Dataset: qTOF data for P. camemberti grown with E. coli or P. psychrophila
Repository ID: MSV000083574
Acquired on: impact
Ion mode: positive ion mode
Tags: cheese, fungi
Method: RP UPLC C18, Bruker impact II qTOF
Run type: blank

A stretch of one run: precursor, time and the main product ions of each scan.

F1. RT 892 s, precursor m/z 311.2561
69.0691 2
107.9658 4
226.9508 2
269.0972 2
269.2842 2
308.9003 2
309.1310 8
309.2011 6
309.2714 2
311.2562 100

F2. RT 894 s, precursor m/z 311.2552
80.9481 27
83.0850 35
93.0712 26
109.0659 31
128.8855 26
135.0447 100
151.1142 26
161.0973 42
218.8679 27
230.1396 26

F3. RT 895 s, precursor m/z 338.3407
129.9970 32
180.9207 29
250.9034 50
267.8856 34
278.2472 45
279.2496 29
323.2558 32
323.2911 33
336.1872 34
338.3430 100

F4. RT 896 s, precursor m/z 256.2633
56.9648 15
72.0443 100
72.9385 18
74.0610 27
74.9370 46
76.9307 14
98.0713 15
126.9689 16
129.0696 18
141.0704 18

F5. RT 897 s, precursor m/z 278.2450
77.0382 15
81.0728 12
95.0465 14
112.9130 12
121.0291 31
127.9627 12
149.0243 100
171.0322 22
173.0521 13
201.0451 32

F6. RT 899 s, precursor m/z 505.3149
102.1305 14
265.2699 14
336.8083 15
419.2755 16
419.9986 15
456.7907 16
502.4960 66
503.3320 43
503.5058 30
505.3155 100

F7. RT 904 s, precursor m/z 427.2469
157.0849 2
198.0932 2
226.9516 3
339.1855 2
360.9443 3
369.9137 2
411.3128 2
425.2124 12
425.3247 2
427.2458 100

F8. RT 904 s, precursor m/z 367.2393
107.9666 6
114.0546 5
214.9675 6
261.9041 5
323.9038 5
331.1818 4
365.1361 14
365.1957 9
365.2709 12
367.2384 100

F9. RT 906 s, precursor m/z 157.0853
83.0847 4
90.9788 8
98.9611 4
114.0891 5
115.9641 34
116.9697 5
117.9577 4
128.9496 5
146.9595 7
157.0840 100

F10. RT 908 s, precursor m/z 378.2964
107.9661 7
156.1373 5
243.9414 5
292.8327 6
335.3084 5
357.7776 6
376.2523 5
376.2889 6
376.3147 5
378.2983 100

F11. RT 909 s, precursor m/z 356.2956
62.9893 100
77.0056 62
78.9849 40
81.0748 24
96.9955 58
98.0571 29
101.0413 31
103.0197 37
118.0685 25
199.0576 27

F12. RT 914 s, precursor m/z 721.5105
80.9467 10
107.9663 14
123.9405 6
128.9537 6
216.9223 7
226.9508 6
288.0730 5
437.1876 5
539.7495 5
721.5074 100

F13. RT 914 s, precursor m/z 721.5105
87.0416 5
90.9751 5
107.9680 13
164.9333 6
210.0651 6
309.2780 6
339.9499 7
354.0835 6
398.0805 6
721.5062 100

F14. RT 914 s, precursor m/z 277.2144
87.0439 23
107.9678 47
120.0821 12
149.0234 73
195.1723 12
205.0848 24
230.1386 100
231.1425 23
275.2340 14
277.2104 86

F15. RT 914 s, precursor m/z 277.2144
65.0379 40
95.0476 26
121.0287 29
133.9780 29
141.0092 38
149.0219 100
150.0562 23
151.0626 36
173.0495 39
201.1079 25

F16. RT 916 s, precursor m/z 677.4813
80.9480 2
107.9677 4
141.1270 2
200.9544 2
299.9661 2
457.3223 2
483.0757 2
627.8383 2
675.4175 3
677.4811 100

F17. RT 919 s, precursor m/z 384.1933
57.9341 28
105.0712 29
105.0870 16
117.0704 18
143.0894 19
178.0778 100
191.8904 18
201.9825 16
214.0854 18
282.0432 19

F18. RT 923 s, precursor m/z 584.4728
71.0850 9
87.0450 9
89.0599 100
90.9763 13
127.0342 11
133.0870 14
142.0612 10
393.2095 8
581.3688 24
582.3686 16

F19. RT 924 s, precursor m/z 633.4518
80.9462 1
90.9768 2
107.9691 1
110.1157 1
129.9874 1
226.9522 2
301.1409 2
305.2421 1
631.4622 1
633.4545 100

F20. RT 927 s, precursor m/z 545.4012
80.9481 2
89.0600 3
90.0630 4
119.0854 12
189.0708 3
210.9187 3
349.1829 16
350.1867 4
380.0374 3
545.4015 100

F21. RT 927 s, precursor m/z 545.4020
97.1019 2
111.0430 2
119.0855 2
128.9518 2
144.0808 2
177.0763 2
221.0207 2
313.1994 3
349.1819 16
545.4013 100

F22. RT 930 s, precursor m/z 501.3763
62.9798 13
67.0544 12
69.0693 27
71.0845 11
80.9487 12
81.0712 24
90.9793 16
95.0852 28
305.1563 53
501.3756 100

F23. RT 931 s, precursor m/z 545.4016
80.9475 10
90.9757 6
107.9665 4
129.9849 5
133.0995 8
162.9398 5
187.0278 5
337.1857 4
349.1817 12
545.4047 100

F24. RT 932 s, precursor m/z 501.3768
67.0539 22
69.0702 24
80.9492 18
81.0695 42
102.0982 12
108.9780 13
252.8114 14
305.1620 25
318.0990 14
501.3784 100

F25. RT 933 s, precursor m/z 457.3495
72.0808 2
82.9448 2
90.9760 2
95.0791 1
101.0694 1
135.0070 2
151.0245 1
175.0350 1
261.1301 15
457.3508 100

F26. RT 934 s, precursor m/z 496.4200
71.0849 13
80.9481 12
89.0598 100
95.0861 11
121.0131 14
133.0865 18
137.0094 13
153.0029 11
199.0440 12
248.8374 9

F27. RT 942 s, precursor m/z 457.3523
80.9473 21
107.9666 10
113.1118 7
129.9882 10
137.0341 9
184.8891 10
270.7672 8
282.9223 10
283.2604 8
457.3521 100

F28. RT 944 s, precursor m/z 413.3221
107.9673 1
129.9883 1
225.8778 1
306.8313 1
370.0791 1
372.2018 1
392.2104 1
411.2019 1
411.2919 1
413.3233 100

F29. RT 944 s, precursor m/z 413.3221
96.0781 25
97.1001 23
107.9679 30
119.0879 51
123.1177 25
131.0017 31
133.1100 24
133.9753 34
344.1176 25
413.3262 100

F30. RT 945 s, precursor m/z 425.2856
337.8587 11
341.2035 11
361.7963 10
363.7937 13
389.2709 25
403.1409 10
423.2510 19
423.2712 14
423.3540 13
425.2849 100

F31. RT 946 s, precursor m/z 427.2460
192.9435 1
301.1502 1
361.8095 2
362.9288 3
368.1291 1
402.2464 1
425.2123 6
425.2467 2
425.2898 7
427.2453 100

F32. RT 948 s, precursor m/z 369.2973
107.9670 11
201.9765 6
204.9763 5
242.9208 5
284.8127 5
344.1677 6
347.9082 5
367.1621 7
367.3313 7
369.2973 100

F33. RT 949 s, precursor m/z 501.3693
107.9684 1
226.9527 1
362.9266 1
498.4005 1
498.4118 1
498.9117 1
499.3023 1
499.3765 1
499.4178 1
501.3754 100

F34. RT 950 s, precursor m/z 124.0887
57.9354 100
58.9316 27
64.9277 51
66.0341 20
73.9299 23
80.0487 23
82.0289 22
95.0607 21
106.0519 20
107.0603 23

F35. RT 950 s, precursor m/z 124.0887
45.0254 4
57.9343 100
64.9274 60
66.0330 15
71.9292 19
73.9282 27
90.0384 16
95.0590 12
106.9062 18

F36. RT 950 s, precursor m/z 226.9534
90.9759 82
119.0877 27
140.9755 36
143.9584 58
151.1494 29
158.9622 63
175.1476 100
184.9837 63
193.1588 70
211.1670 89

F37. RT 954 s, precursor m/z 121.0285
62.9288 8
65.0389 16
78.9312 15
79.9475 10
81.0711 9
82.0654 9
92.0264 9
101.9550 8
103.9550 21
121.0288 100

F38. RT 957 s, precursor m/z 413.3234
163.0596 3
190.9048 3
243.9397 4
282.2253 3
345.9038 8
390.7936 4
411.1921 7
411.2138 5
411.2735 5
413.3225 100

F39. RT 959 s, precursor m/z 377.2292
97.1007 5
100.0745 7
156.1388 82
157.1408 6
226.9509 4
243.9438 4
306.8940 4
374.8803 5
375.2838 9
377.2296 100

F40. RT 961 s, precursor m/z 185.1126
114.9564 40
115.9641 36
116.9510 12
117.9800 30
127.9765 18
143.9594 75
145.9569 19
161.9697 57
163.9654 20
185.1148 100

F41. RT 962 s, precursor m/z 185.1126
57.9346 100
59.9306 48
75.9449 23
84.9450 12
98.9614 14
115.9706 10
116.9730 65
118.9678 26
126.9676 27
128.9647 10

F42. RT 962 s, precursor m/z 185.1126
57.9351 100
59.9308 28
73.9299 4
75.9465 7
85.9406 6
93.0588 4
104.9531 5
116.9703 14
118.9691 6
126.9665 8

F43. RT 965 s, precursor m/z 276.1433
87.0431 12
107.9679 12
149.0228 9
187.1490 7
230.1414 16
231.1410 7
237.2051 6
255.2137 11
274.2748 9
276.1440 100

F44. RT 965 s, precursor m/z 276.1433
57.9347 43
67.0543 100
68.0505 42
76.9332 34
77.0401 34
132.0670 32
215.0803 46
221.0397 64
262.0732 38
263.0800 41

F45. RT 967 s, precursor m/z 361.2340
107.9678 17
162.9055 15
192.9455 17
226.9505 69
276.9478 8
317.0670 7
324.8676 7
359.2020 9
359.2456 11
361.2344 100

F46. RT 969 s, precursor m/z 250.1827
80.9461 62
107.9673 42
124.0846 42
125.0910 25
137.1350 26
165.9287 27
203.9129 29
209.8181 33
248.1465 100
248.1667 47

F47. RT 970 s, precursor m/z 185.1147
57.9346 100
58.9425 26
59.9307 31
75.9433 13
85.9413 21
97.0752 14
99.9692 14
116.9721 52
118.9671 28
126.9682 31

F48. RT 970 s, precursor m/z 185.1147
57.9349 100
57.9622 5
59.9302 64
60.9370 7
73.9289 7
75.9448 12
98.9677 7
110.0977 5
126.9669 8
150.9576 5

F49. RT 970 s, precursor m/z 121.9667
61.9272 14
81.0691 9
83.0615 28
89.0019 8
95.0599 8
103.9559 31
105.9562 11
106.0298 11
107.0622 20
121.9675 100

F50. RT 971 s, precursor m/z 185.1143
114.9569 25
115.9633 9
116.9516 11
116.9718 9
117.9797 31
127.9752 12
143.9594 47
145.9552 18
161.9700 38
185.1154 100

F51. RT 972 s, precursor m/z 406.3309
107.9671 6
238.9115 3
322.8092 2
335.8802 4
358.8099 3
362.9141 2
365.9087 2
404.3213 3
404.3697 2
406.3297 100

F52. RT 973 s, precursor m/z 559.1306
101.0720 1
371.0965 1
372.1011 1
373.1006 2
374.0976 1
375.0992 1
421.9063 1
556.1757 1
557.3639 1
559.1310 100

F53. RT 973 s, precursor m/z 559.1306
90.9760 63
107.9681 48
129.9880 93
158.9635 43
184.8890 100
225.0406 46
287.0070 50
300.0599 46
557.3619 44
559.1284 95

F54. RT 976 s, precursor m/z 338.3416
107.9661 12
255.9201 5
277.9178 6
300.1174 5
318.8828 6
321.3143 10
322.3200 5
336.2150 8
336.2555 5
338.3417 100

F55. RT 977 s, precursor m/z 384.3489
62.9812 37
69.0704 88
81.0694 68
83.0848 100
86.0596 32
86.0955 32
95.0854 60
97.1017 66
114.0917 47
121.0985 40

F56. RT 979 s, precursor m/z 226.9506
80.9489 20
90.9762 100
143.9595 18
158.9638 63
161.9696 19
175.1484 37
183.9642 19
184.9852 22
193.1588 49
225.1092 19

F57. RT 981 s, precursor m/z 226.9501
69.0687 23
90.9771 100
143.9587 38
158.9644 49
175.1469 62
184.9871 29
193.1587 68
211.1724 45
225.1101 55
225.1352 21

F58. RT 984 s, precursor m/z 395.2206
313.1673 15
331.1782 22
349.1865 12
354.1928 30
367.2013 15
372.2041 100
373.2086 19
374.1993 26
390.2138 20
395.2198 34

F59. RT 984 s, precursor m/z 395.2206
116.9719 100
116.9832 83
131.0012 67
143.0002 73
145.0161 34
170.9971 36
174.9907 90
184.9858 64
189.0062 53
199.0003 41

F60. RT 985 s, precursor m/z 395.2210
116.9719 97
116.9842 73
118.9671 61
126.9681 63
131.0000 77
140.9858 41
140.9967 42
174.9911 100
176.9852 56
184.9870 73

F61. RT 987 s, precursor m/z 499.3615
226.9510 9
362.9263 7
430.9153 10
432.8454 4
475.3436 4
497.2310 6
497.2771 7
497.3540 5
497.3929 20
499.3597 100

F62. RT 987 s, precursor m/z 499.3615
67.0545 22
81.0693 23
90.9766 79
107.9674 27
177.0751 22
184.8877 38
199.0439 25
211.0801 22
497.3944 25
499.3600 100

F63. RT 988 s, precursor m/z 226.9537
83.0845 13
90.9762 100
111.1163 9
126.9521 6
143.9590 7
158.9646 26
184.9830 12
193.1573 20
211.1686 16
225.1357 7

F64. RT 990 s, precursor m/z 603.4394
393.0021 4
420.8888 4
437.7759 4
469.9330 4
518.6966 4
536.7806 3
560.8664 3
563.6901 4
601.9367 4
603.4454 100

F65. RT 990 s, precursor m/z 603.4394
80.9475 11
89.0593 8
90.9760 5
107.9661 6
129.9859 6
184.8914 4
346.7879 4
352.1703 4
583.4580 4
603.4435 100

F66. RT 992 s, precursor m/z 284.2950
57.9347 51
67.0546 14
74.9371 100
76.9333 23
81.0691 14
93.0716 18
95.0492 12
102.9430 14
118.9823 13
126.9664 14

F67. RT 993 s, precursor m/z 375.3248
107.9669 7
242.9397 8
306.8935 60
308.8903 18
329.8185 10
359.2033 8
373.2210 20
373.2467 9
373.3130 9
375.3228 100

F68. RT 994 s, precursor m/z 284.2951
69.0693 30
74.9368 100
76.9339 34
81.0698 32
83.0609 31
83.0859 26
115.9623 28
128.9625 27
166.9847 40
192.8740 66

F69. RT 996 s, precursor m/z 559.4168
71.0841 54
80.9467 78
90.9766 100
129.9883 35
150.0632 27
164.9919 29
184.8914 30
388.7706 31
544.5881 32
559.4199 74

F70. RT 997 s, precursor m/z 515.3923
85.0992 3
90.9763 7
107.9652 11
114.0858 3
160.9828 3
184.8885 10
236.1571 4
290.8436 3
513.2847 4
515.3911 100

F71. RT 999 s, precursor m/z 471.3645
71.0853 6
80.9478 15
85.9980 8
90.9770 13
123.1184 7
129.9883 8
184.8888 28
185.8910 7
469.3692 6
471.3651 100

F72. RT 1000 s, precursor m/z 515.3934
82.9446 18
85.1003 19
90.9763 26
95.0863 27
107.9654 34
182.8978 16
184.8893 36
231.0693 16
497.5331 15
515.3929 100

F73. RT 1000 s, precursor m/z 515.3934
80.9476 73
90.9761 100
107.9741 35
131.0881 34
184.8873 77
185.8905 49
186.0162 34
198.9956 35
289.1786 39
397.1360 37

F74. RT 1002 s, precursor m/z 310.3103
67.0544 50
69.0695 64
71.0858 66
72.0449 39
79.0541 49
83.0873 100
95.0865 58
107.0845 68
294.1267 41
295.1316 47

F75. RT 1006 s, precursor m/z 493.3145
101.0736 2
190.8980 2
323.8895 2
465.7787 2
471.7926 3
489.8106 2
490.3656 2
491.3105 4
491.3563 3
493.3142 100

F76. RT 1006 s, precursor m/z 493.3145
90.9765 10
95.0858 6
111.0406 7
112.0461 8
120.9877 9
129.9883 6
155.0645 6
156.0779 8
184.8888 18
493.3151 100

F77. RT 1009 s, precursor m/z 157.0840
76.0374 2
83.0500 3
90.9762 16
115.9639 27
116.9731 3
117.9595 13
133.9753 8
135.9693 5
139.0739 3
157.0835 100

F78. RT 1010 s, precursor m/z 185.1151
114.9568 33
115.9638 21
116.9509 10
117.9801 27
127.9748 13
143.9592 74
145.9544 12
161.9697 36
163.9649 10
185.1156 100

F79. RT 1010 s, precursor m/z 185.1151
57.9352 96
58.9424 47
59.9304 61
60.9375 16
75.9458 20
86.9423 11
98.9617 18
116.9708 100
118.9676 22
126.9671 36

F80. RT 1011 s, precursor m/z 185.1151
57.9349 100
58.9419 15
59.9304 27
60.9368 3
73.9296 4
75.9456 4
77.0400 4
85.9412 10
86.9413 4
116.9724 26

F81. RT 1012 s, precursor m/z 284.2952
57.9341 24
72.0441 47
74.9375 100
76.9325 18
79.0417 12
100.0761 21
115.9662 17
116.9723 18
117.9578 11
228.1722 10

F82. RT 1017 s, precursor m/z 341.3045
175.9542 30
190.9025 16
299.1604 59
300.1647 20
301.0732 40
307.1878 16
339.1603 22
339.2095 36
339.2889 68
341.3057 100

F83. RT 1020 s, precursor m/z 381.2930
107.9650 6
226.9521 8
243.9404 8
291.1376 4
338.3573 4
339.3436 4
379.1212 4
379.2061 7
379.2959 6
381.2980 100

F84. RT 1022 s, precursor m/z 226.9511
57.9386 26
59.9299 33
67.0561 58
77.0383 35
90.9773 100
116.9736 49
118.9669 33
145.9230 25
159.1127 36
172.0696 26

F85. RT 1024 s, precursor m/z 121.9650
62.9288 100
63.9274 9
64.9272 20
65.0388 9
66.0329 8
66.0433 11
78.0318 20
79.0404 8
80.0489 8
106.0762 16

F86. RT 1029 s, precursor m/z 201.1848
57.9347 100
60.0479 24
67.9344 50
73.9294 62
73.9532 88
81.0466 27
93.0561 24
96.9379 25
114.9627 25
132.0809 29

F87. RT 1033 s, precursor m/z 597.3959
89.0598 3
90.9761 8
129.9867 5
158.9657 5
184.8893 4
205.1015 2
428.3440 2
551.3884 3
595.3775 12
597.3980 100

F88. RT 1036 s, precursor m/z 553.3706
86.0024 4
90.9762 4
107.9661 3
129.9907 5
184.8942 2
271.1145 4
550.6260 10
551.3596 7
551.6337 6
553.3704 100

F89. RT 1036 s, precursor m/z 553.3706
80.9476 87
90.9764 100
95.0867 33
129.9902 42
184.8895 67
184.9792 28
298.3458 41
348.7873 25
551.6351 38
553.3643 30

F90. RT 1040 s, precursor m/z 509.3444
69.0693 80
80.9484 63
83.0848 68
85.9975 44
88.0760 47
90.9766 100
97.1031 49
184.8879 54
256.2646 94
257.2642 43

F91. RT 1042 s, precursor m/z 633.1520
223.0618 1
371.1027 2
373.1009 2
374.1017 2
462.8518 2
630.1989 2
631.1906 1
631.2346 1
631.4437 1
633.1497 100

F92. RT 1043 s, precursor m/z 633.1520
73.0458 21
90.9768 47
91.0571 19
107.9661 40
129.9889 26
184.8917 23
226.9502 42
268.9954 21
282.0518 17
633.1525 100

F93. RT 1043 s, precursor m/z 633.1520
73.0476 34
85.9981 30
90.9762 100
129.9901 60
151.9686 22
158.9633 45
184.8882 92
223.0639 20
225.0446 21
226.0450 28

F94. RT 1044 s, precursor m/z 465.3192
80.9481 35
85.9993 42
90.9772 100
107.9669 26
111.0468 18
129.9856 24
135.0037 20
162.9968 26
184.8885 55
335.1445 20

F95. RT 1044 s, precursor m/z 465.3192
85.9990 39
90.9762 100
109.1033 32
121.0649 47
129.9885 40
147.1259 34
184.8893 74
205.0998 37
272.1561 32
445.2908 41

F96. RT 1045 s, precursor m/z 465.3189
129.9868 6
226.9505 19
294.9424 3
296.8626 4
297.9040 3
418.8369 2
463.2648 3
463.3029 13
463.3388 13
465.3187 100

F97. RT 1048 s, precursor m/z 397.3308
62.9808 31
81.0687 38
85.9981 35
90.9780 100
108.9886 29
116.9713 69
142.0778 29
174.9903 31
184.8913 75
365.1459 32

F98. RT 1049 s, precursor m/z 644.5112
204.0858 3
306.8987 3
476.7512 3
476.8898 3
481.7840 2
508.9340 3
641.3629 5
642.3708 6
642.4135 3
644.5104 100

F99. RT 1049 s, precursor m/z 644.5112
80.9464 36
85.9969 68
89.0605 54
90.9762 100
121.0649 48
129.9881 90
156.0777 50
184.8881 32
186.0863 34
199.0938 44

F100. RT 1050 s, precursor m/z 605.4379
112.0495 13
127.0366 9
142.0597 21
155.0679 18
171.0625 14
200.1016 6
243.1206 8
259.1159 5
493.3121 6
605.4380 100
